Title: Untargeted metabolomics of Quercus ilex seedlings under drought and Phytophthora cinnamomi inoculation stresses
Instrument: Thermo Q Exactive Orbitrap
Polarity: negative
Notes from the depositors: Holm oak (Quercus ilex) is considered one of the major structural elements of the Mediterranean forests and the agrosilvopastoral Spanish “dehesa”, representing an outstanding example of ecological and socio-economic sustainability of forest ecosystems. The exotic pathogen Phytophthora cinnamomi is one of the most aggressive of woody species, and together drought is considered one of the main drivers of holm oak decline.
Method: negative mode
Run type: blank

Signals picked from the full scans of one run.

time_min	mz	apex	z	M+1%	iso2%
9.63	390.8737	1.7e5	-	-	-
9.64	112.4168	2.6e5	-	-	-
9.64	221.1544	1.8e6	1	12	-
9.64	320.8903	3.5e5	-	-	-
9.66	78.9589	1.7e6	-	-	-
9.66	112.4217	6.7e5	-	-	-
9.67	118.9264	5.1e5	-	-	-
9.67	315.2534	4.5e5	-	-	-
9.68	102.9566	1.9e6	-	-	-
9.68	184.9156	1.0e6	-	-	-
9.68	112.4185	5.7e5	-	-	-
9.68	113.5565	5.4e5	-	-	-
9.68	166.9240	3.0e5	-	-	-
9.68	127.0147	1.5e5	-	-	-
9.69	215.1648	1.7e5	-	-	-
9.69	284.8773	1.9e5	-	-	-
9.70	585.2848	2.4e5	1	54	-
9.70	248.9732	2.6e5	-	-	-
9.70	699.2773	1.5e5	-	-	-
9.71	113.5532	5.6e5	-	-	-
9.71	146.9610	2.1e5	-	-	-
9.72	365.1397	1.0e6	1	19	-
9.72	112.9895	2.6e6	-	-	-
9.73	113.5547	1.1e6	-	-	-
9.73	112.4194	9.0e5	-	-	-
9.73	112.9766	5.0e5	-	-	-
9.73	113.0251	3.4e5	-	-	-
9.73	433.1271	3.2e5	-	-	-
9.73	501.1149	1.6e5	-	-	-
9.74	118.9264	5.6e5	-	-	-
9.76	117.9285	2.1e6	-	-	-
9.76	112.4191	8.0e5	-	-	-
9.76	113.5560	7.8e5	-	-	-
9.77	101.9336	2.9e6	-	-	-
9.78	112.4206	8.9e5	-	-	-
9.78	112.4174	2.1e5	-	-	-
9.78	598.8527	1.5e5	-	-	-
9.78	309.1526	2.4e5	-	-	-
9.79	99.9256	8.8e5	-	-	-
9.79	713.2778	1.9e5	-	-	-
9.79	383.2221	1.7e5	-	-	-
9.80	511.2480	4.8e5	1	29	-
9.81	250.1445	1.3e6	1	15	-
9.81	625.2407	2.3e5	-	-	-
9.81	78.9589	1.8e6	-	-	-
9.82	99.9256	8.7e5	-	-	-
9.82	112.4190	7.9e5	-	-	-
9.83	315.2534	4.8e5	-	-	-
9.83	89.0243	6.3e5	-	-	-
9.83	96.9727	1.7e5	-	-	-
9.85	112.4199	9.3e5	-	-	-
9.86	113.5544	9.3e5	-	-	-
9.86	96.9662	1.5e5	-	-	-
9.87	112.9812	3.2e6	-	-	-
9.90	248.9720	2.9e5	-	-	-
9.90	78.9589	1.9e6	-	-	-
9.90	271.2275	1.7e5	-	-	-
9.90	276.1600	1.7e5	-	-	-
9.91	112.9895	2.8e6	-	-	-
9.91	241.0718	8.7e5	-	-	-
9.91	225.0613	1.6e5	-	-	-
9.91	101.9336	2.8e6	-	-	-
9.91	112.4192	8.8e5	-	-	-
9.91	113.5557	8.7e5	-	-	-
9.91	396.8662	1.5e5	-	-	-
9.92	113.0251	4.1e5	-	-	-
9.92	101.9338	2.9e6	-	-	-
9.93	399.2534	1.6e5	-	-	-
9.93	131.9473	1.5e5	-	-	-
9.93	112.4222	3.5e5	-	-	-
9.94	99.9256	9.3e5	-	-	-
9.94	395.1050	1.6e5	-	-	-
9.94	132.9480	1.5e5	-	-	-
9.95	333.1347	2.3e6	1	13	-
9.95	401.1220	8.5e5	1	14	-
9.95	537.0966	1.8e5	-	-	-
9.95	307.1580	1.5e5	-	-	-
9.95	248.9732	2.6e5	-	-	-
9.95	241.5734	2.5e5	-	-	-
9.95	295.2273	2.1e5	-	-	-
9.95	385.1061	1.7e5	-	-	-
9.96	112.9468	3.9e5	-	-	-
9.96	469.1092	3.5e5	-	-	-
9.96	322.8865	1.5e5	-	-	-
9.97	112.4205	9.6e5	-	-	-
9.98	102.9566	1.9e6	-	-	-
9.98	298.1558	9.6e5	1	13	-
9.98	113.5579	2.3e5	-	-	-
9.98	404.8424	1.5e5	-	-	-
9.99	433.1270	1.7e5	-	-	-
9.99	532.8416	1.6e5	-	-	-
9.99	101.9336	3.0e6	-	-	-
10.00	365.1396	5.6e5	-	-	-
10.00	299.1481	2.7e5	-	-	-
10.00	610.8274	1.6e5	-	-	-
10.01	425.9091	1.6e5	-	-	-
10.01	101.9336	2.9e6	-	-	-
10.01	99.9256	1.0e6	-	-	-
10.01	431.1266	2.2e5	-	-	-
10.02	447.1429	5.4e5	-	-	-
10.02	112.4187	3.7e5	-	-	-
10.02	415.3172	2.5e5	-	-	-
10.02	379.1553	1.5e6	1	19	-
10.02	515.1298	3.0e5	-	-	-
10.03	279.1631	1.9e5	-	-	-
10.03	583.1172	1.6e5	-	-	-
10.03	313.1639	6.6e5	1	21	-
10.05	492.3536	5.4e5	1	28	-
10.05	113.5551	6.9e5	-	-	-
10.05	112.4196	6.7e5	-	-	-
10.05	248.9730	3.0e5	-	-	-
10.05	132.9481	1.6e5	-	-	-
10.06	416.3376	2.1e5	-	-	-
10.06	593.1594	1.6e5	-	-	-
10.07	96.9725	1.7e5	-	-	-
10.07	101.9336	3.5e6	-	-	-
10.07	99.9256	1.0e6	-	-	-
10.07	450.3582	6.5e5	1	35	-
10.07	136.8914	2.0e5	-	-	-
10.07	115.0396	1.5e5	-	-	-
10.08	131.9441	1.5e6	-	-	-
10.08	297.2430	3.7e5	-	-	-
10.08	492.8983	1.5e5	-	-	-
10.09	101.9337	3.4e6	-	-	-
10.10	613.2796	1.1e6	1	38	-
10.10	419.3009	7.7e5	1	26	-
10.11	102.9566	1.8e6	-	-	-
10.11	174.9478	1.6e5	-	-	-
10.11	542.8399	1.5e5	-	-	-
10.11	112.4217	4.2e5	-	-	-
10.11	747.3745	3.0e5	-	-	-
10.11	311.2010	2.5e5	-	-	-
10.11	277.1441	1.6e5	-	-	-
10.12	323.1680	5.6e5	1	21	-
10.13	113.5542	7.9e5	-	-	-
10.13	112.4203	7.3e5	-	-	-
10.13	99.9256	1.0e6	-	-	-
10.13	353.1751	7.4e5	1	25	-
10.13	295.2271	1.9e5	-	-	-
10.13	131.9473	1.6e5	-	-	-
10.14	148.9495	1.8e5	-	-	-
10.15	113.5588	1.6e5	-	-	-
10.15	325.9059	1.5e5	-	-	-
10.16	448.8596	1.5e5	-	-	-
10.17	343.0814	1.7e5	-	-	-
10.18	112.4192	9.8e5	-	-	-
10.18	113.5550	9.7e5	-	-	-
10.18	112.9542	1.6e5	-	-	-
10.18	112.9928	6.5e5	-	-	-
10.19	353.2137	1.9e5	-	-	-
10.19	112.4211	6.2e5	-	-	-
10.19	113.5533	6.0e5	-	-	-
10.19	279.1631	2.7e5	-	-	-
10.19	112.9592	1.9e5	-	-	-
10.20	277.1838	3.9e5	-	-	-
10.20	112.9714	3.4e5	-	-	-
10.20	342.8722	3.2e5	-	-	-
10.21	101.9336	3.5e6	-	-	-
10.21	99.9256	1.1e6	-	-	-
10.21	112.4196	9.9e5	-	-	-
10.21	416.3379	1.8e5	-	-	-
10.21	112.9399	1.5e5	-	-	-
10.21	112.4229	2.5e5	-	-	-
10.21	659.1034	1.7e5	-	-	-
10.22	248.9723	2.6e5	-	-	-
10.22	248.5812	7.8e5	-	-	-
10.23	461.1586	2.1e6	-	-	-
10.23	377.1607	8.8e5	1	14	-
10.23	530.1490	2.7e5	-	-	-
10.23	96.9726	1.9e5	-	-	-
10.23	513.1297	4.6e5	1	23	-
10.23	325.1678	3.2e5	-	-	-
10.23	395.1663	2.5e5	-	-	-
10.23	299.0949	1.5e5	-	-	-
10.24	523.1285	3.8e5	-	-	-
10.25	118.9264	4.6e5	-	-	-
10.25	197.0269	2.9e5	-	-	-
10.25	101.9336	3.5e6	-	-	-
10.25	248.0796	2.7e6	-	-	-
10.25	313.2378	1.8e5	-	-	-
10.25	383.1422	1.8e5	-	-	-
10.26	134.8944	5.5e5	-	-	-
10.26	249.0774	3.2e5	2	30	-
10.27	113.5545	8.5e5	-	-	-
10.27	112.4203	8.3e5	-	-	-
10.27	271.2276	2.2e5	-	-	-
10.27	882.7760	1.6e5	-	-	-
10.27	989.4677	1.5e5	-	-	-
10.28	462.1619	5.1e5	-	-	-
10.28	665.1205	2.7e5	-	-	-
10.28	519.1484	1.9e5	-	-	-
10.28	369.2426	1.9e5	-	-	-
10.28	423.1606	3.4e5	-	-	-
10.29	455.1415	4.9e5	-	-	-
10.29	591.1161	3.2e5	-	-	-
10.29	112.4177	2.7e5	-	-	-
10.29	81.2976	1.7e5	-	-	-
10.29	249.1492	9.5e5	1	15	-
10.29	113.5554	6.4e5	-	-	-
10.29	445.1426	5.4e5	1	28	86
